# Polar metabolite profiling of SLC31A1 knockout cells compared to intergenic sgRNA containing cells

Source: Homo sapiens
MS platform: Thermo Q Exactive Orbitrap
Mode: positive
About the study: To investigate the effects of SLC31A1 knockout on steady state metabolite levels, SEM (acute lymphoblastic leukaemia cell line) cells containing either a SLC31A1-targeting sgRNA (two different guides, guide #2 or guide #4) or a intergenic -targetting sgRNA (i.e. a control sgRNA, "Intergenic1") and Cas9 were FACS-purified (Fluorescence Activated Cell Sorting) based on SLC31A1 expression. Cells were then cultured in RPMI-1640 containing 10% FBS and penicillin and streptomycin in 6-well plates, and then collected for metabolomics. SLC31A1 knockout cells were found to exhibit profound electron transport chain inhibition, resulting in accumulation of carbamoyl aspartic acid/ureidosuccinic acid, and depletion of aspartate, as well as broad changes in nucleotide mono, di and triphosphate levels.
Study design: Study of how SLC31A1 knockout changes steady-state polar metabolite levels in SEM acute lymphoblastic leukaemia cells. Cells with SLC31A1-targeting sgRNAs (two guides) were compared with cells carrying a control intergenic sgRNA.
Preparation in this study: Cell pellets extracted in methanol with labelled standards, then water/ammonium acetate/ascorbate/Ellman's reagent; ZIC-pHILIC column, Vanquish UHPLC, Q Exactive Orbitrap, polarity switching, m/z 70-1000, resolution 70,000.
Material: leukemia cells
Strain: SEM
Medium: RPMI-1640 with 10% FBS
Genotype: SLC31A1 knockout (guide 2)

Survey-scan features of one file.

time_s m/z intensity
208 204.123 8.7e5
208 484.900 5.7e5
208 499.882 3.8e5
208 169.061 2.5e5
208 142.050 1.8e5
208 445.201 1.7e5
208 207.074 1.7e5
208 226.118 1.3e5
208 217.104 1.3e5
208 185.083 1.1e5
208 393.065 1.1e5
210 926.821 2.0e5
210 193.061 1.9e5
210 157.072 1.6e5
210 139.073 1.4e5
210 472.915 1.3e5
210 664.018 1.1e5
211 149.071 6.4e5
211 158.117 2.9e5
211 114.055 1.8e5
211 90.091 1.3e5
211 268.118 1.1e5
211 100.039 1.1e5
212 662.020 3.6e5
212 242.284 3.3e5
212 446.003 2.1e5
212 278.145 2.1e5
212 477.985 1.1e5
213 85.076 4.3e5
213 186.089 1.2e5
213 681.481 1.1e5
213 120.068 1.0e5
213 213.094 1.0e5
213 125.090 1.0e5
214 894.850 4.4e5
214 248.103 2.0e5
214 109.076 1.9e5
214 256.081 1.0e5
214 315.071 9.9e4
215 150.066 2.9e5
215 109.040 2.2e5
215 175.054 1.6e5
215 114.068 1.1e5
217 74.096 2.0e5
217 196.108 1.4e5
217 160.097 1.1e5
217 151.123 1.0e5
218 480.948 5.6e5
218 134.060 4.0e5
218 442.912 3.8e5
218 896.846 2.3e5
218 900.857 1.9e5
218 433.330 1.8e5
218 242.113 1.5e5
218 377.145 1.2e5
218 269.065 1.0e5
218 182.092 9.9e4
219 446.219 1.8e5
219 97.652 1.7e5
219 663.023 1.2e5
219 262.071 1.0e5
220 601.052 2.0e5
220 251.082 1.8e5
220 470.899 1.2e5
220 199.080 1.1e5
220 528.910 1.0e5
220 191.048 9.7e4
221 453.932 3.6e5
221 548.009 3.1e5
221 481.940 2.8e5
221 232.149 1.4e5
221 908.891 1.4e5
221 420.332 1.4e5
221 116.045 1.2e5
221 185.088 1.2e5
221 156.077 1.1e5
222 126.055 9.1e5
222 906.895 4.0e5
222 145.072 3.5e5
222 121.040 3.2e5
222 380.013 1.6e5
222 256.165 1.3e5
222 182.081 1.0e5
223 226.074 2.6e5
223 627.928 1.2e5
225 150.112 8.6e5
225 600.060 3.3e5
225 116.071 2.9e5
225 235.007 2.2e5
225 132.102 1.3e5
226 905.892 9.9e5
226 876.919 7.6e5
226 216.086 5.0e5
226 164.055 4.0e5
226 907.890 3.7e5
226 122.071 3.0e5
226 131.034 2.7e5
226 445.917 2.4e5
226 447.948 1.7e5
226 533.994 1.4e5
226 232.118 1.3e5
226 180.102 1.1e5
226 195.123 1.0e5
226 210.112 9.8e4
227 182.066 6.5e5
227 385.168 4.1e5
227 445.728 3.9e5
227 97.213 1.0e5
227 128.034 9.9e4
228 103.086 9.1e5
228 150.055 7.8e5
228 174.076 4.8e5
228 98.071 4.6e5
228 125.090 3.5e5
228 882.871 2.8e5
228 202.071 1.8e5
228 450.967 1.7e5
228 111.092 1.6e5
228 256.154 9.7e4
228 369.002 9.7e4
229 877.915 3.7e5
229 454.925 1.2e5
229 219.043 1.0e5
230 140.107 7.7e5
230 97.102 3.0e5
230 238.071 3.0e5
230 187.079 2.6e5
230 225.039 2.3e5
230 491.960 1.9e5
230 568.051 1.4e5
230 354.075 1.2e5
230 97.100 1.1e5
230 447.230 1.0e5
230 186.149 1.0e5
231 385.049 2.7e5
231 545.994 2.1e5
231 241.150 1.9e5
231 97.213 1.0e5
233 445.936 6.7e5
233 445.719 3.6e5
233 474.010 3.2e5
233 212.055 1.9e5
233 212.955 1.8e5
233 208.097 1.4e5
233 430.948 1.3e5
233 169.097 1.2e5
234 412.935 8.2e5
234 231.097 6.0e5
234 523.956 5.8e5
234 294.054 4.6e5
234 331.147 4.5e5
234 459.993 4.1e5
234 229.104 1.7e5
234 202.107 1.6e5
234 229.118 1.6e5
234 157.072 1.2e5
234 245.113 1.2e5
234 189.087 1.1e5
234 124.039 1.1e5
235 150.076 4.5e5
235 445.734 3.6e5
235 234.133 3.3e5
235 191.111 1.1e5
235 180.983 1.1e5
235 516.020 1.0e5
236 449.968 1.2e6
236 111.493 3.5e5
236 214.071 2.8e5
236 214.099 1.6e5
236 132.065 1.5e5
237 846.903 4.9e5
237 447.006 2.1e5
238 153.066 6.1e5
238 445.926 3.6e5
238 422.977 3.0e5
238 143.154 2.4e5
238 245.065 2.3e5
238 446.954 2.2e5
240 228.093 2.3e5
240 446.037 2.2e5
240 228.086 2.1e5
240 136.039 1.0e5
241 98.071 5.2e5
241 446.227 4.6e5
241 215.055 4.1e5
241 197.129 1.9e5
241 175.083 1.8e5
241 212.085 1.8e5
241 118.050 1.5e5
241 197.056 1.5e5
241 215.066 1.5e5
241 218.066 1.1e5
242 446.028 3.3e5
242 268.104 1.9e5
242 191.067 1.2e5
242 148.060 1.1e5
243 112.039 7.0e5
243 215.103 6.2e5
243 217.082 5.0e5
243 335.106 1.9e5
